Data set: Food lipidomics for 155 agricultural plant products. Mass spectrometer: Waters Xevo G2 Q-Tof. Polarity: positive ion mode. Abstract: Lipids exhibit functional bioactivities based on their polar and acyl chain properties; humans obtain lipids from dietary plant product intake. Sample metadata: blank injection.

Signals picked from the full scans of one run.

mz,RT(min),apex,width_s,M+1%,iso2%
338.338,11.82,2.4e2,2,-,-
436.344,11.82,1.9e2,3,-,-
248.163,11.82,1.8e2,2,-,-
427.381,11.83,5.4e2,2,-,-
403.227,11.83,2.2e2,1,-,-
450.357,11.83,2.1e2,2,-,-
137.103,11.83,2.0e2,3,-,-
129.098,11.84,2.2e2,2,-,-
156.117,11.84,1.9e2,2,-,-
151.123,11.85,5.7e2,4,-,-
139.128,11.85,2.9e2,3,-,-
217.103,11.85,2.5e2,2,-,-
338.345,11.85,3.3e2,2,-,-
260.206,11.85,2.6e2,2,-,-
413.256,11.85,2.3e2,3,-,-
129.107,11.86,2.6e2,4,-,-
167.033,11.86,4.2e2,3,-,-
207.155,11.86,3.4e2,3,-,-
125.105,11.87,2.7e2,6,-,-
302.212,11.87,1.7e2,1,-,-
199.175,11.87,5.1e2,1,-,-
265.146,11.87,1.9e2,2,-,-
142.120,11.87,1.9e2,3,-,-
796.728,11.87,1.9e2,3,-,-
279.162,11.88,2.6e2,4,-,-
114.091,11.88,4.5e2,1,-,-
251.187,11.88,2.1e2,3,-,-
371.325,11.88,1.7e2,3,-,-
207.158,11.88,3.3e2,3,-,-
338.341,11.88,3.3e2,3,-,-
137.107,11.88,2.3e2,2,-,-
158.151,11.88,2.0e2,1,-,-
392.286,11.89,3.7e2,6,-,-
450.350,11.89,2.7e2,4,-,-
235.172,11.89,1.8e2,2,-,-
451.368,11.90,1.7e2,2,-,-
241.180,11.90,1.7e2,2,-,-
237.114,11.91,4.6e2,1,-,-
419.317,11.91,1.8e2,2,-,-
183.142,11.91,3.9e2,3,-,-
199.171,11.91,2.7e2,3,-,-
428.381,11.91,1.9e2,4,-,-
170.155,11.91,1.8e2,3,-,-
219.171,11.91,2.9e2,3,-,-
111.092,11.91,2.9e2,3,-,-
207.165,11.92,4.7e2,2,-,-
139.120,11.92,3.4e2,2,-,-
251.124,11.92,2.0e2,2,-,-
198.162,11.92,2.7e2,4,-,-
158.157,11.92,2.2e2,6,-,-
279.159,11.93,4.0e2,4,-,-
156.140,11.93,3.5e2,4,-,-
301.227,11.93,3.0e2,2,-,-
207.155,11.94,2.3e2,2,-,-
137.105,11.94,2.1e2,4,-,-
239.152,11.94,2.7e2,1,-,-
167.042,11.94,3.2e2,4,-,-
190.955,11.95,5.5e2,2,-,-
128.109,11.95,3.8e2,5,-,-
158.153,11.95,2.5e2,2,-,-
167.034,11.95,4.6e2,2,-,-
251.186,11.95,2.4e2,2,-,-
279.165,11.96,4.4e2,3,-,-
153.098,11.96,2.4e2,2,-,-
217.110,11.96,2.1e2,3,-,-
1595.494,11.96,1.6e2,2,-,-
125.110,11.96,1.6e2,1,-,-
149.023,11.97,5.3e2,1,-,-
184.149,11.97,2.5e2,1,-,-
392.288,11.97,5.7e2,1,-,-
139.122,11.97,4.9e2,7,-,-
450.362,11.97,3.3e2,4,33,-
219.175,11.97,1.8e2,4,-,-
207.162,11.98,4.0e2,2,-,-
151.123,11.99,5.8e2,10,-,-
165.139,11.99,3.4e2,5,-,-
149.027,12.00,6.0e2,2,-,-
129.104,12.00,4.1e2,3,-,-
327.081,12.00,2.5e2,2,-,-
301.212,12.00,4.4e2,7,-,-
427.374,12.00,3.8e2,5,-,-
199.170,12.00,2.8e2,2,-,-
251.178,12.00,2.1e2,2,-,-
338.336,12.00,2.9e2,2,-,-
305.257,12.00,1.9e2,1,-,-
263.197,12.01,2.0e2,2,-,-
251.190,12.02,2.9e2,2,-,-
251.130,12.02,2.7e2,2,-,-
413.261,12.02,2.4e2,2,-,-
207.159,12.02,3.5e2,3,-,-
155.119,12.02,3.4e2,2,-,-
170.156,12.03,2.9e2,2,-,-
209.081,12.03,2.0e2,2,-,-
114.092,12.03,2.0e2,2,-,-
158.158,12.04,2.3e2,3,-,-
237.108,12.04,1.8e2,3,-,-
137.108,12.05,2.1e2,5,-,-
198.157,12.05,1.7e2,3,-,-
197.116,12.06,2.2e2,2,-,-
111.092,12.06,3.3e2,3,-,-
